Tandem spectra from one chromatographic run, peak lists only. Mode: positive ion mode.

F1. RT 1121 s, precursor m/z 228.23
(121.1537 2)
(158.1305 2)
(170.0691 2)
(172.1697 3)
(175.1618 43)
(187.1460 1)
(193.1900 76)
(198.2213 3)
(210.1972 24)
(211.1969 100)

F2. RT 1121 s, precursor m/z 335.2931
(91.0537 4)
(95.0851 11)
(109.1008 12)
(121.1006 4)
(123.1166 12)
(135.1166 5)
(137.0959 6)
(137.1321 7)
(149.0596 4)
(149.1318 3)
(241.2712 7)
(242.2750 8)
(317.2831 12)
(335.2929 100)

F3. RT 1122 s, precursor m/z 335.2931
(95.0869 6)
(109.0947 7)
(123.1464 12)
(137.0959 7)
(195.2384 8)
(209.2332 7)
(221.1946 8)
(233.2186 7)
(237.1695 6)
(251.1819 10)
(279.1287 10)
(289.3421 6)
(299.2865 11)
(317.2869 100)

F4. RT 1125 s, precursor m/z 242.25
(71.0224 7)
(97.1174 6)
(99.1051 3)
(140.0837 5)
(168.1962 5)
(172.0519 7)
(184.0965 6)
(187.1582 5)
(196.2350 5)
(200.2260 22)
(207.0085 61)
(214.2195 12)
(224.2034 100)
(225.2426 71)

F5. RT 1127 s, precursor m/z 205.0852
(99.1198 1)
(121.0676 6)
(131.0460 2)
(135.1614 16)
(145.1847 3)
(149.0574 100)
(149.9015 2)
(163.1502 11)
(177.1455 4)
(187.1920 17)

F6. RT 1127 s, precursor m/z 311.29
(95.0936 25)
(109.1072 51)
(123.1121 35)
(127.1077 15)
(137.1450 27)
(151.1614 100)
(165.1565 47)
(179.1595 24)
(191.1729 31)
(205.1839 16)
(233.2583 24)
(249.2304 12)
(275.2742 89)
(293.2612 71)

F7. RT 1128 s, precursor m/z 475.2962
(133.0650 1)
(135.0809 1)
(175.0155 3)
(213.0315 2)
(251.0463 15)
(269.0938 2)
(289.0621 58)
(307.0728 41)
(307.1088 42)
(345.1244 100)
(362.2522 1)
(363.1378 72)
(401.1869 60)
(419.1975 36)

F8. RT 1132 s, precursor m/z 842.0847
(255.2551 2)
(282.2467 1)
(339.9825 45)
(421.9762 2)
(440.1432 2)
(467.0141 5)
(468.0312 100)
(485.9775 14)
(656.6895 1)
(657.6034 2)
(797.5611 2)
(807.7371 1)
(823.9093 7)
(825.0013 58)

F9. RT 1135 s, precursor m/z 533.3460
(255.2400 40)
(379.4354 9)
(391.3755 9)
(392.3334 66)
(421.3518 34)
(473.3545 9)
(475.4167 23)
(477.1183 14)
(487.4367 10)
(497.5326 9)
(503.2860 10)
(515.4487 100)
(516.4062 44)
(524.7315 20)

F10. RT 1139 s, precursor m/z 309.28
(109.1212 15)
(111.1306 6)
(123.1342 11)
(137.0952 6)
(151.1376 14)
(183.1726 6)
(193.1800 6)
(225.1917 6)
(251.2415 54)
(253.1066 12)
(267.3310 7)
(273.3006 28)
(277.2516 6)
(291.2796 100)

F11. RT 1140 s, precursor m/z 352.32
(95.0851 31)
(97.1007 7)
(109.1008 27)
(123.1165 21)
(128.0564 21)
(135.1165 7)
(137.1323 11)
(141.1269 7)
(142.1588 12)
(149.1323 6)
(240.1816 14)
(307.2987 10)
(317.2831 21)
(335.2937 100)

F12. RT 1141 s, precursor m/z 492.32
(95.0846 21)
(97.0643 43)
(99.0435 33)
(109.0999 31)
(113.0593 23)
(157.0852 30)
(167.1052 22)
(187.0492 19)
(281.2464 100)
(301.8660 20)
(314.3002 21)
(363.1697 24)
(364.2795 22)
(433.2657 38)

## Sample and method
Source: Homo sapiens
Acquired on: LTQ Orbitrap Velos
Run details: method: lipidomics, positive mode, HSS T3 column, LTQ Orbitrap Velos; material: primary human microvascular endothelial cells; extract: MPLEx chloroform phase (lipids); treatment: mock infection; time: 24 h
Dataset: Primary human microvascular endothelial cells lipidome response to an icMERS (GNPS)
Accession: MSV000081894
